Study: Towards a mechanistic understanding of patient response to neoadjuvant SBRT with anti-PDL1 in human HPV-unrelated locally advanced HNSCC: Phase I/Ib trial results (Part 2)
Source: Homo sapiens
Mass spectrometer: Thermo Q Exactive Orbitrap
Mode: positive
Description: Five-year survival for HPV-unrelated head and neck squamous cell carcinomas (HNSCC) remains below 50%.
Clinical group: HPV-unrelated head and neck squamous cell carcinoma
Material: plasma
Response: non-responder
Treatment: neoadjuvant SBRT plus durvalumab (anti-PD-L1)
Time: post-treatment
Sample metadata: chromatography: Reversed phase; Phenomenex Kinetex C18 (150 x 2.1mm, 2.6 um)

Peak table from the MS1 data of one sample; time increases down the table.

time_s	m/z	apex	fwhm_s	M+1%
114	98.096	6.0e4	5	-
114	157.122	5.4e4	2	-
114	182.022	5.2e4	4	-
114	327.992	4.2e4	2	-
114	123.964	4.1e4	6	-
114	195.138	4.0e4	4	-
115	317.659	3.8e5	3	35
115	183.078	3.5e5	2	-
115	184.073	3.4e5	5	-
115	161.096	2.7e5	1	-
115	159.117	2.3e5	1	-
115	363.216	2.3e5	1	-
115	208.015	2.1e5	6	-
115	186.131	2.1e5	2	-
115	153.138	2.0e5	8	-
115	500.342	2.0e5	1	-
115	247.132	1.8e5	2	-
115	150.127	1.6e5	4	-
115	140.011	1.4e5	4	-
115	675.543	1.3e5	4	-
115	380.255	1.3e5	9	-
115	102.066	1.2e5	9	-
115	307.201	1.2e5	1	-
115	285.289	1.0e5	1	-
115	768.588	1.0e5	4	-
115	285.169	9.9e4	3	-
115	814.686	9.3e4	4	-
115	158.992	9.1e4	4	-
115	794.604	8.7e4	4	-
115	176.952	8.2e4	5	-
115	132.032	8.0e4	6	-
115	632.421	7.5e4	2	-
115	171.138	7.3e4	5	-
115	163.112	6.9e4	4	-
115	125.000	6.9e4	5	-
115	400.763	6.4e4	5	-
115	237.148	6.4e4	3	-
115	104.105	6.4e4	5	-
115	182.017	5.8e4	4	-
115	85.078	5.5e4	2	-
115	744.553	5.1e4	7	-
115	186.986	5.0e4	5	-
115	225.148	4.5e4	3	-
115	546.353	4.4e4	5	-
115	878.499	4.0e5	2	48
115	856.517	2.4e5	2	67
115	154.122	2.1e5	2	-
115	392.279	1.7e5	1	-
115	69.070	1.6e5	2	-
115	415.104	1.5e5	2	-
115	325.164	8.1e4	1	-
115	149.060	7.3e4	2	-
115	531.359	6.9e4	3	-
115	280.162	5.4e4	3	-
115	453.081	5.4e4	1	-
115	111.041	3.9e4	4	-
115	738.389	3.4e5	1	-
115	367.193	1.3e5	2	-
116	368.279	2.8e5	2	35
116	142.123	2.0e5	2	-
116	405.149	5.8e4	1	-
116	479.333	4.6e4	3	-
116	101.071	4.3e5	11	-
116	226.180	4.3e5	2	-
116	344.279	3.7e5	2	20
116	251.127	2.8e5	2	-
116	244.190	2.6e5	2	-
116	91.006	2.6e5	2	-
116	223.133	2.5e5	3	-
116	129.127	2.3e5	2	-
116	462.196	1.5e5	2	-
116	122.096	9.6e4	3	-
116	200.164	7.9e4	2	-
116	381.167	7.6e4	1	-
116	111.117	7.6e4	1	-
116	742.573	5.4e4	5	-
116	155.107	3.2e5	2	-
116	512.334	2.9e5	2	32
116	137.096	1.5e5	2	-
116	269.138	1.4e5	2	-
116	255.206	1.2e5	3	-
116	85.067	1.1e5	8	-
116	734.568	8.4e4	7	-
116	398.274	8.1e4	1	-
116	113.517	7.7e4	2	-
116	420.287	6.5e4	2	-
116	183.101	4.0e4	3	-
116	294.227	3.1e4	2	-
116	343.285	1.4e5	5	52
116	265.143	1.3e5	2	-
116	290.140	1.0e5	2	-
116	214.253	1.0e5	1	-
116	211.133	1.0e5	2	-
116	347.206	9.1e4	2	-
116	362.216	8.0e4	2	-
116	310.154	7.6e4	2	-
116	834.598	4.3e4	3	-
116	725.556	4.1e4	2	-
116	83.084	3.1e4	2	-
117	782.568	4.4e5	5	58
117	370.295	4.3e5	1	21
117	536.269	4.3e5	1	31
117	158.998	3.8e5	4	-
117	701.558	3.2e5	7	48
117	808.583	3.1e5	4	41
117	731.605	2.5e5	7	53
117	541.225	2.5e5	1	-
117	177.091	2.3e5	1	-
117	807.572	2.1e5	6	-
117	729.590	1.8e5	5	41
117	544.336	1.8e5	2	47
117	160.996	1.7e5	2	-
117	394.295	1.7e5	1	-
117	235.132	1.5e5	4	-
117	813.683	1.5e5	2	-
117	181.122	1.4e5	1	-
117	121.966	1.4e5	5	-
117	689.558	1.3e5	2	52
117	756.552	1.3e5	2	-
117	732.553	1.2e5	5	41
117	602.410	1.1e5	1	-
117	131.962	1.1e5	4	-
117	558.384	1.0e5	1	-
117	253.143	9.5e4	2	-
117	478.330	9.2e4	4	-
117	811.666	8.7e4	5	-
117	129.958	8.7e4	4	-
117	217.122	8.5e4	1	-
117	199.133	8.4e4	1	-
117	289.640	8.1e4	2	-
117	787.664	7.6e4	2	-
117	89.068	7.3e4	7	-
117	646.437	7.1e4	1	-
117	401.762	6.9e4	2	-
117	345.190	6.6e4	1	-
117	735.571	6.4e4	3	-
117	757.621	6.4e4	3	-
117	785.650	6.3e4	7	76
117	772.584	6.2e4	6	-
117	364.233	6.2e4	1	-
117	352.291	6.2e4	3	-
117	769.593	5.9e4	5	-
117	676.546	5.9e4	3	-
117	832.584	5.6e4	2	-
117	133.960	5.4e4	2	-
117	766.573	5.3e4	5	-
117	427.159	4.5e4	1	-
117	124.956	4.5e4	2	-
117	795.607	4.4e4	3	-
117	83.081	3.9e4	7	-
117	131.956	3.0e4	4	-
117	514.358	1.2e5	1	-
117	475.146	1.1e5	2	-
117	476.144	9.9e4	2	-
117	914.559	9.3e4	2	-
117	717.590	5.0e4	5	-
117	83.039	4.2e4	3	-
118	273.169	2.4e5	2	-
118	129.091	1.2e5	1	-
118	302.305	1.1e5	1	-
118	457.182	8.8e4	2	-
118	470.331	7.6e4	1	-
118	426.306	4.1e4	2	-
118	275.185	2.1e5	1	-
118	257.174	1.8e5	1	-
118	275.148	1.4e5	1	-
118	297.130	5.9e4	1	-
118	292.175	5.7e4	1	-
118	379.079	5.5e4	1	-
118	165.127	3.8e4	2	-
118	427.295	2.3e4	1	-
118	241.107	4.6e5	2	10
118	343.295	3.7e5	1	24
118	214.180	9.0e4	3	-
118	297.167	7.3e4	2	-
118	524.248	4.7e4	1	-
118	490.352	4.6e4	1	-
118	339.051	4.4e4	1	-
118	836.614	4.0e4	2	-
118	380.077	3.2e4	1	-
118	558.261	2.2e4	2	-
118	186.987	1.9e4	2	-
119	193.122	1.3e5	2	-
119	300.289	7.8e4	1	-
119	422.326	4.9e4	1	-
119	282.279	2.0e4	2	-
119	372.310	7.8e4	2	-
119	799.668	2.2e4	3	-
119	547.274	4.3e5	1	30
119	806.568	3.7e5	6	-
119	156.138	1.7e5	1	-
119	571.899	9.4e4	2	-
119	592.331	8.0e4	1	-
119	217.122	7.0e4	1	-
119	423.288	6.9e4	2	-
119	209.153	4.4e4	3	-
119	338.341	3.5e4	3	-
119	125.096	3.0e4	2	-
119	733.612	2.9e4	2	-
119	786.656	2.9e4	2	-
